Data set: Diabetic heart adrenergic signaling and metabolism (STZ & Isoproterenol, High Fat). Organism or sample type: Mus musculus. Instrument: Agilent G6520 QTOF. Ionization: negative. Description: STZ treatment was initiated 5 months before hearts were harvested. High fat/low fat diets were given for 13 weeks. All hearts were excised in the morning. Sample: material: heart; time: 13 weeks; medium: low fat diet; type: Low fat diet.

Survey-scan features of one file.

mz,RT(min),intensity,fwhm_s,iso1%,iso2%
729.509,2.33,4.9e3,15,50,-
841.946,2.33,4.4e3,15,18,-
441.122,2.35,3.0e4,10,33,43
119.033,2.35,1.7e4,200,-,-
211.074,2.35,5.3e3,11,-,-
321.069,2.35,4.8e3,7,-,-
116.925,2.35,4.5e3,14,-,-
355.103,2.37,7.0e3,5,-,-
367.235,2.37,5.0e3,5,-,-
313.091,2.38,3.3e4,5,12,38
264.153,2.38,1.9e4,6,18,-
592.350,2.38,1.1e4,3,71,-
277.053,2.38,4.7e3,27,-,-
593.860,2.38,4.2e3,6,-,-
528.293,2.40,1.4e4,8,32,-
277.115,2.40,1.3e4,6,17,-
149.997,2.40,7.1e3,8,-,-
327.224,2.40,5.8e3,7,27,-
1097.618,2.40,5.3e3,6,-,-
1099.626,2.40,4.4e3,6,49,-
93.032,2.40,4.3e3,9,-,-
1123.636,2.40,4.2e3,6,57,106
626.332,2.42,1.5e5,5,35,-
578.329,2.42,9.1e4,5,32,-
552.301,2.42,3.2e4,6,36,-
281.241,2.42,3.0e4,6,19,-
121.037,2.42,2.3e4,5,-,-
255.226,2.42,1.5e4,11,19,-
481.225,2.42,1.5e4,5,30,-
297.236,2.42,1.3e4,6,-,-
598.305,2.42,9.0e3,4,-,-
457.224,2.42,8.4e3,7,25,-
483.239,2.42,5.5e3,6,41,-
253.210,2.42,5.0e3,5,-,-
976.547,2.42,4.8e3,6,54,-
303.225,2.42,4.7e3,7,20,-
513.216,2.42,4.6e3,5,-,-
542.312,2.42,4.2e3,7,-,-
580.344,2.43,1.2e5,5,29,-
506.313,2.43,1.8e4,8,39,-
504.297,2.43,1.5e4,8,34,-
433.226,2.43,1.5e4,7,24,-
568.347,2.43,6.8e3,7,32,-
538.338,2.43,6.5e3,6,30,-
461.256,2.43,5.6e3,6,43,-
459.239,2.43,5.4e3,9,-,-
152.991,2.43,5.3e3,8,-,-
295.220,2.43,5.2e3,6,23,-
269.207,2.43,4.3e3,6,-,-
1075.644,2.43,4.3e3,5,46,-
500.348,2.43,4.2e3,5,33,-
554.332,2.45,3.0e5,6,28,-
582.362,2.45,2.1e5,7,31,-
556.313,2.45,1.1e5,7,27,65
480.298,2.45,5.5e4,8,29,6
409.226,2.45,4.8e4,7,25,4
508.328,2.45,3.6e4,9,29,-
435.241,2.45,2.9e4,8,26,-
1077.668,2.45,6.5e3,6,51,58
464.277,2.45,5.7e3,8,30,-
904.548,2.45,5.7e3,7,52,21
540.324,2.45,5.7e3,7,-,-
930.561,2.45,4.5e3,6,48,-
1051.625,2.45,4.4e3,9,49,-
608.373,2.45,4.2e3,4,37,-
180.015,2.45,4.0e3,8,-,-
530.290,2.47,8.9e4,11,28,36
584.348,2.47,6.1e4,8,28,8
437.256,2.47,3.5e4,8,25,5
560.318,2.47,2.3e4,11,28,6
494.313,2.47,1.1e4,7,33,-
463.272,2.47,9.6e3,8,-,-
932.577,2.47,9.3e3,6,43,-
522.343,2.47,7.5e3,8,34,-
1053.638,2.47,7.2e3,7,56,55
590.297,2.47,5.0e3,6,38,-
1025.610,2.47,4.3e3,8,60,52
960.606,2.47,4.1e3,6,53,-
134.043,2.48,7.8e3,9,-,-
618.328,2.48,4.0e3,5,35,-
111.017,2.53,1.8e4,17,-,-
489.266,2.78,7.1e3,8,35,-
848.480,2.78,4.1e3,24,56,55
279.032,2.85,4.2e4,29,13,35
243.056,2.85,2.9e4,28,-,-
582.225,2.92,2.0e4,13,33,47
524.268,2.93,4.9e5,11,30,15
327.225,2.93,1.7e4,12,26,-
1049.542,2.93,1.1e4,9,61,45
546.248,2.93,4.7e3,11,32,-
473.273,2.95,7.8e3,8,37,12
121.027,2.96,7.5e3,10,16,-
421.218,2.98,5.6e5,9,21,7
500.268,2.98,9.0e4,12,27,10
1025.542,2.98,4.6e3,11,63,43
207.064,3.00,6.5e3,97,-,-
303.225,3.00,4.3e3,13,-,-
462.289,3.03,2.3e4,13,30,-
476.268,3.05,4.0e4,13,28,-
478.284,3.06,9.0e4,13,26,-
436.274,3.06,3.6e4,13,25,5
368.969,3.06,2.9e4,8,9,-
536.239,3.08,5.0e3,14,36,-
412.958,3.08,4.5e3,8,-,-
452.268,3.11,6.2e4,15,23,4
293.172,3.11,1.7e4,9,19,7
450.258,3.11,4.5e3,14,26,-
480.299,3.15,1.3e5,17,26,5
538.254,3.15,7.8e3,17,29,46
353.198,3.15,4.8e3,9,26,-
465.296,3.16,4.4e4,9,32,12
464.304,3.16,1.5e4,17,-,-
163.057,3.16,7.8e3,54,-,-
279.156,3.16,5.0e3,10,18,-
134.044,3.18,1.3e4,27,-,-
285.107,3.18,1.0e4,9,17,-
309.168,3.18,5.8e3,9,17,-
339.192,3.25,5.9e4,10,22,7
265.141,3.25,3.7e4,9,15,8
817.488,3.25,9.5e3,12,52,-
207.133,3.30,1.1e4,10,17,-
325.177,3.33,2.5e5,10,20,7
239.062,3.33,5.4e3,8,15,-
793.511,3.36,7.0e3,10,-,-
183.007,3.40,1.0e4,16,20,7
311.162,3.41,2.8e5,10,18,6
369.118,3.43,4.0e3,12,-,-
390.259,3.48,7.6e3,12,31,11
819.502,3.50,9.8e3,17,59,-
297.146,3.51,9.4e4,11,18,7
769.486,3.51,9.3e3,15,45,-
243.064,3.53,1.0e4,10,13,-
388.243,3.55,6.9e3,12,24,-
801.490,3.56,4.2e3,14,59,-
386.229,3.61,6.3e3,13,33,-
362.229,3.61,5.7e3,14,-,-
383.288,3.64,4.8e3,10,32,-
795.506,3.66,5.5e3,23,49,19
157.033,3.66,4.0e3,28,-,-
357.272,3.69,8.3e4,12,25,-
355.257,3.71,1.1e5,12,26,-
359.287,3.71,2.2e4,13,25,-
367.225,3.78,5.1e3,20,-,-
333.272,3.79,1.7e5,15,23,-
365.211,3.79,1.1e4,19,28,-
329.242,3.81,1.1e6,17,24,-
363.203,3.81,1.6e4,17,26,-
361.303,3.81,5.1e3,17,30,-
509.301,3.81,4.7e3,17,35,-
327.226,3.83,2.1e6,15,25,-
331.257,3.83,6.3e5,15,23,-
888.557,3.84,2.1e4,28,59,55
507.286,3.84,9.3e3,15,-,-
285.252,3.84,8.4e3,13,-,-
1156.770,3.84,4.3e3,14,89,83
130.084,3.86,7.0e4,39,8,-
325.208,3.86,5.9e3,12,33,-
335.287,3.88,3.2e4,15,25,-
319.257,3.88,9.9e3,14,20,-
864.516,3.89,2.9e4,40,52,47
814.518,3.93,5.0e3,45,54,-
305.242,3.94,7.5e5,16,21,-
307.257,3.94,3.6e5,15,21,-
1132.770,3.94,4.1e3,16,78,-
303.227,3.96,1.7e6,15,22,-
483.286,3.96,7.6e3,15,32,-
259.237,3.96,5.1e3,14,27,-
309.273,3.98,8.0e5,15,22,-
771.501,3.98,1.5e4,24,47,-
341.208,3.98,4.0e3,14,-,-
323.288,3.99,1.1e4,15,26,-
339.200,3.99,7.7e3,18,-,-
821.516,3.99,4.1e3,46,-,-
295.257,4.01,5.1e4,16,22,-
293.241,4.01,7.1e3,18,27,-
301.210,4.03,4.0e4,16,23,-
337.304,4.04,8.9e4,16,24,4
321.237,4.08,4.2e3,13,-,-
281.242,4.09,6.3e6,16,21,-
1110.786,4.09,1.5e4,15,71,44
769.486,4.09,1.1e4,22,51,-
743.468,4.09,5.6e3,22,-,-
89.023,4.09,4.1e3,38,-,-
283.257,4.11,1.1e6,16,20,2
311.286,4.11,4.5e4,23,21,4
297.271,4.11,1.8e4,15,23,-
217.026,4.11,1.7e4,69,-,-
461.302,4.11,1.0e4,15,32,20
777.491,4.11,9.2e3,20,57,-
377.227,4.11,7.4e3,17,28,-
585.473,4.11,4.2e3,13,41,-
179.051,4.13,1.5e4,31,-,-
583.457,4.13,5.0e3,12,43,-
804.510,4.14,4.2e3,22,49,-
279.227,4.16,5.7e6,15,21,-
459.286,4.16,9.9e3,12,28,-
187.002,4.16,8.2e3,9,-,-
375.215,4.16,4.4e3,14,30,-
215.027,4.18,4.6e4,69,8,-
269.242,4.18,4.5e4,14,19,-
